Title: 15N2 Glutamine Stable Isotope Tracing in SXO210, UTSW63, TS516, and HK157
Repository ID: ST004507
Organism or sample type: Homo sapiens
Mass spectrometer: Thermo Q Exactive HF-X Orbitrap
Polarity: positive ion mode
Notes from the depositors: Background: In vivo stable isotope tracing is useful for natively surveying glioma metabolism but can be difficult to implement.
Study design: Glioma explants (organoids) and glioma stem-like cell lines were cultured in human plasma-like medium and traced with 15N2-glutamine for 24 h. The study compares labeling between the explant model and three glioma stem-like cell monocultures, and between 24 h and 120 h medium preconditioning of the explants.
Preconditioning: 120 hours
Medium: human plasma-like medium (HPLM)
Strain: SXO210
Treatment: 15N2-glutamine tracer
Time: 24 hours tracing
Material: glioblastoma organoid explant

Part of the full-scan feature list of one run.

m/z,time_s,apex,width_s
137.082,645,8.4e4,17
200.164,645,7.9e4,8
137.060,645,5.4e4,33
134.081,645,4.5e4,21
178.035,645,4.5e4,27
74.096,646,1.4e6,38
171.113,646,1.3e6,30
124.087,646,5.4e5,10
137.074,646,3.7e5,12
212.101,646,2.3e5,38
94.065,646,2.3e5,23
137.101,646,2.2e5,16
458.346,646,1.4e5,23
125.107,646,1.2e5,20
137.062,646,1.1e5,17
212.153,646,9.8e4,35
207.124,646,9.4e4,14
194.154,646,9.2e4,9
400.243,646,6.1e4,23
157.133,646,4.9e4,29
432.279,646,4.7e4,29
157.097,646,4.5e4,23
212.077,646,4.4e4,14
117.102,647,7.8e4,12
137.084,647,7.6e4,17
224.128,647,6.8e4,108
204.123,647,6.8e4,20
214.983,647,4.4e4,7
264.011,647,4.3e4,16
226.971,648,1.7e5,60
158.922,648,7.3e4,28
124.039,648,6.1e4,55
139.075,648,5.5e4,32
122.089,648,5.4e4,28
332.048,648,5.1e4,23
138.068,649,1.1e5,18
370.294,649,1.1e5,35
244.932,649,5.2e4,12
200.128,649,4.3e4,29
264.927,651,6.6e4,10
346.046,651,4.8e4,29
118.064,652,6.5e4,21
206.066,652,5.4e4,31
91.054,653,3.5e5,112
252.024,653,5.4e4,14
198.007,653,5.2e4,22
209.013,653,5.2e4,14
101.060,653,5.1e4,28
210.997,654,3.1e5,80
298.943,654,6.1e4,14
112.076,654,6.0e4,69
242.945,654,5.7e4,36
222.084,654,5.5e4,62
98.984,654,4.4e4,7
388.226,655,1.5e5,96
168.029,655,6.1e4,13
296.102,655,6.1e4,24
338.883,656,9.0e4,17
304.899,656,6.7e4,28
400.887,656,5.6e4,18
278.903,656,4.8e4,14
126.055,656,4.3e4,15
144.927,657,4.2e5,83
137.042,657,1.6e5,17
142.948,657,1.0e5,17
262.111,657,8.5e4,30
144.065,657,5.7e4,39
189.160,659,1.2e6,14
137.101,659,1.6e5,27
118.084,659,7.7e4,16
194.084,659,7.1e4,15
118.065,659,6.0e4,10
190.071,659,5.5e4,24
98.060,659,5.0e4,14
116.107,659,4.9e4,58
85.041,659,4.4e4,15
433.330,660,5.5e4,27
139.112,660,5.4e4,15
146.925,660,5.2e4,10
123.079,660,4.9e4,32
156.113,660,4.8e4,57
248.953,661,1.0e5,23
164.930,661,6.4e4,59
250.038,661,4.5e4,15
199.999,661,4.5e4,32
124.087,662,4.4e5,8
110.060,662,7.9e4,30
370.121,662,6.3e4,61
144.982,663,1.5e6,36
137.074,663,2.5e5,10
212.100,663,2.0e5,20
190.050,663,8.8e4,9
156.081,663,5.9e4,13
212.083,663,4.8e4,12
241.154,663,4.7e4,32
212.100,664,2.3e5,24
232.979,664,8.8e4,27
398.850,664,5.4e4,30
280.983,664,4.8e4,48
420.318,664,4.6e4,21
391.283,664,4.4e4,15
118.089,666,9.4e4,14
190.163,666,8.1e4,20
118.089,666,6.7e4,10
137.084,666,4.9e4,24
227.183,666,4.3e4,14
137.075,667,1.7e5,5
136.087,667,9.7e4,15
298.187,667,7.9e4,18
144.618,667,6.1e4,13
347.334,667,5.4e4,13
76.076,667,5.2e4,32
634.450,667,5.0e4,13
74.071,667,4.9e4,28
128.953,668,3.9e5,185
144.024,668,5.5e4,13
178.986,669,4.9e4,20
101.060,669,4.6e4,8
122.078,670,1.4e5,12
212.088,670,1.3e5,5
284.221,670,6.9e4,27
320.873,670,5.8e4,61
297.159,670,5.5e4,16
117.066,670,5.2e4,37
250.038,671,5.3e4,12
189.016,671,5.0e4,6
220.925,671,5.0e4,61
369.249,672,4.8e4,17
165.113,672,4.7e4,65
149.023,674,9.4e5,7
142.086,674,6.8e4,7
246.997,674,5.8e4,82
175.090,674,5.5e4,15
314.146,674,5.5e4,30
194.997,674,5.1e4,30
369.000,674,4.4e4,17
118.123,675,1.2e6,59
171.113,675,1.1e6,33
131.118,675,4.5e4,30
132.077,676,9.7e5,36
115.086,676,2.9e5,24
322.992,676,6.8e4,10
228.232,676,5.7e4,68
107.090,676,4.7e4,13
281.051,677,4.7e4,22
171.149,678,1.3e6,38
70.065,678,1.7e5,30
225.060,678,5.0e4,38
188.092,679,5.1e4,36
124.087,681,4.4e5,20
132.102,681,3.5e5,114
118.084,681,7.7e4,13
212.153,682,1.1e5,29
236.149,682,6.6e4,21
118.110,682,6.6e4,59
117.074,683,6.7e4,21
159.076,683,4.8e4,16
249.123,683,4.6e4,12
212.077,683,4.5e4,32
222.083,684,5.0e4,12
424.100,685,1.1e5,10
206.992,685,5.4e4,40
433.329,685,5.0e4,9
106.086,686,1.3e6,21
290.268,686,1.2e5,13
212.037,686,9.6e4,24
212.164,686,9.0e4,10
212.112,686,5.2e4,36
149.023,687,1.0e6,14
178.035,687,5.1e4,33
256.983,687,4.3e4,20
78.956,689,2.7e5,230
212.098,689,2.7e5,24
212.099,689,2.5e5,42
122.085,689,1.4e5,6
179.063,689,4.5e4,9
122.078,690,1.4e5,7
74.061,690,5.6e4,20
114.066,691,1.2e6,9
133.080,691,7.6e4,8
258.110,691,5.6e4,17
223.081,691,5.2e4,8
389.229,692,5.0e4,35
465.147,693,6.6e4,7
100.039,693,5.9e4,21
294.876,693,4.5e4,7
382.876,693,4.4e4,14
74.071,694,4.9e4,16
156.990,694,4.6e4,18
190.107,694,4.6e4,8
240.094,694,4.6e4,38
144.982,696,9.6e5,23
166.107,696,3.1e5,189
239.148,696,6.0e4,13
251.054,696,5.8e4,12
187.037,696,4.9e4,22
452.320,696,4.9e4,18
386.155,696,4.4e4,9
189.134,697,1.2e5,21
250.177,697,9.5e4,35
241.154,697,6.1e4,25
131.047,697,5.8e4,48
116.107,697,5.3e4,67
212.111,697,5.0e4,38
309.087,699,5.0e4,21
107.090,699,4.9e4,30
143.081,700,5.2e4,7
378.900,700,5.1e4,13
391.283,700,4.6e4,42
160.901,701,1.9e5,103
212.039,701,8.6e4,7
87.092,701,5.5e4,25
159.124,701,5.0e4,28
367.910,701,4.7e4,13
149.023,702,1.1e6,21
156.981,702,5.0e4,15
178.986,704,6.2e4,13
250.038,704,5.6e4,10
168.069,704,5.0e4,46
171.113,705,1.3e6,31
91.054,705,2.8e5,44
127.050,705,5.5e4,75
258.110,706,6.8e4,7
190.071,706,4.9e4,58
118.065,707,5.7e4,40
213.094,707,4.9e4,23
294.205,707,4.7e4,45
156.102,707,4.4e4,15
74.096,708,1.2e6,9
124.087,708,5.2e5,27
194.117,709,2.1e5,6
255.097,709,7.8e4,24
372.104,709,7.3e4,14
144.102,711,7.6e4,29
188.092,711,5.0e4,39
129.102,711,5.0e4,60
369.000,711,4.4e4,35
161.128,712,1.9e5,22
124.039,712,5.1e4,5
398.849,712,5.1e4,12
144.065,712,4.4e4,10
118.123,713,1.2e6,23
212.087,713,1.0e5,21
213.123,713,6.1e4,104
123.078,713,5.6e4,9
634.451,713,5.0e4,31
182.031,713,5.0e4,23
406.202,713,4.4e4,25
388.127,714,5.6e4,44
124.087,715,3.6e5,6
151.096,715,4.8e4,75
225.198,716,8.2e4,8
117.066,717,5.2e4,44
73.028,719,4.9e4,13
167.081,719,4.7e4,21
120.102,720,2.1e5,47
371.117,720,4.4e4,20
304.899,722,5.1e4,13
430.091,723,1.1e5,7
212.113,723,5.1e4,23
208.118,723,4.9e4,67
123.055,724,4.0e5,172
130.050,724,6.6e4,38
211.169,724,6.6e4,24
213.094,724,5.4e4,10
178.986,724,4.8e4,16
415.324,724,4.5e4,21
206.992,724,4.4e4,15
149.023,726,1.3e6,92
72.081,726,5.1e4,17
156.980,726,4.7e4,21
212.120,726,4.5e4,57
158.081,726,4.4e4,25
503.376,726,4.3e4,9
403.181,727,7.0e4,16
123.079,727,4.4e4,36
386.155,727,4.3e4,21
297.159,728,5.5e4,62
339.970,728,4.3e4,15
167.034,729,1.4e5,86
309.094,729,5.1e4,28
225.200,730,1.6e5,15
109.076,730,1.3e5,31
118.088,730,1.3e5,6
126.055,730,7.1e4,38
157.133,730,4.3e4,16
100.039,730,4.3e4,40
171.113,731,1.2e6,10
212.100,731,3.0e5,57
122.057,731,1.3e5,21
212.039,731,9.5e4,22
105.074,731,6.5e4,68
150.116,731,5.3e4,17
297.099,731,4.9e4,17
106.086,732,1.4e6,40
171.149,732,1.3e6,42
124.087,732,4.2e5,28
118.065,732,6.6e4,20
74.096,734,1.2e6,21
114.091,734,7.8e5,186
246.181,734,6.2e5,16
212.152,734,1.1e5,31
266.172,734,6.6e4,15
195.122,734,6.4e4,13
329.005,734,4.6e4,14
212.089,736,1.7e5,12
148.116,736,1.1e5,22
222.055,736,6.7e4,53
281.050,736,6.0e4,23
215.094,736,5.5e4,24
217.082,736,4.7e4,16
84.081,737,1.1e6,21
129.102,737,7.6e4,31
300.201,737,4.7e4,45
224.063,738,5.9e4,25
367.911,738,4.4e4,33
100.076,739,1.1e5,21
250.038,739,5.5e4,42
106.086,741,1.4e6,37
130.086,741,1.4e6,21
171.113,741,1.1e6,10
92.071,741,8.3e4,50
318.299,741,5.2e4,37
118.065,741,5.0e4,14
206.992,741,4.6e4,14
372.103,742,7.1e4,22
112.076,742,6.9e4,12
154.044,742,6.9e4,22
358.200,742,5.0e4,12
213.093,742,4.9e4,6
74.061,743,6.7e4,52
166.086,743,6.4e4,14
189.015,743,5.4e4,10
332.047,743,4.9e4,96
191.076,743,4.7e4,23
448.119,744,7.2e4,10
200.862,744,4.9e4,16
159.113,745,9.5e4,5
389.229,745,5.0e4,35
226.143,745,5.0e4,18
122.078,746,1.8e5,7
212.089,746,1.6e5,33
465.145,746,9.9e4,13
158.922,746,5.7e4,7
242.174,746,5.1e4,50
118.084,747,7.7e4,21
148.060,747,5.9e4,37
74.071,747,4.6e4,14
171.113,749,1.2e6,8
150.026,749,1.2e5,6
128.070,749,1.0e5,39
177.087,749,8.0e4,12
85.084,749,5.4e4,20
198.123,749,5.3e4,20
127.050,749,5.1e4,24
156.991,749,4.8e4,7
171.149,750,1.3e6,13
193.133,750,1.0e5,15
118.065,750,8.2e4,7
217.081,750,5.8e4,12
165.113,750,5.3e4,26
81.070,751,8.1e4,12
284.221,751,7.7e4,37
104.992,751,7.3e4,38
212.101,752,3.3e5,12
122.107,752,1.4e5,13
143.081,752,7.4e4,35
212.113,752,6.7e4,25
459.350,752,6.4e4,28
144.065,752,6.0e4,28
240.094,752,5.4e4,31
186.034,753,1.5e6,39
225.199,753,1.7e5,13
382.043,753,8.0e4,22
370.121,753,6.6e4,14
194.081,753,4.7e4,21
213.094,753,4.7e4,12
246.997,753,4.4e4,26
320.873,753,4.3e4,14
98.060,754,7.4e4,45
314.146,754,7.0e4,22
107.090,754,5.6e4,29
155.081,754,4.5e4,38
136.087,756,8.2e4,29
232.979,756,6.5e4,46
164.930,756,5.7e4,17
239.138,756,5.6e4,74
241.154,756,4.5e4,7
175.124,757,3.3e5,15
214.180,757,9.9e4,13
170.096,757,7.8e4,38
400.243,757,6.4e4,16
387.149,757,5.7e4,71
175.114,758,2.6e5,8
72.045,758,1.0e5,7
338.883,758,8.4e4,17
144.982,759,8.5e5,44
175.122,759,4.2e5,14
122.078,759,1.6e5,13
252.144,759,6.0e4,51
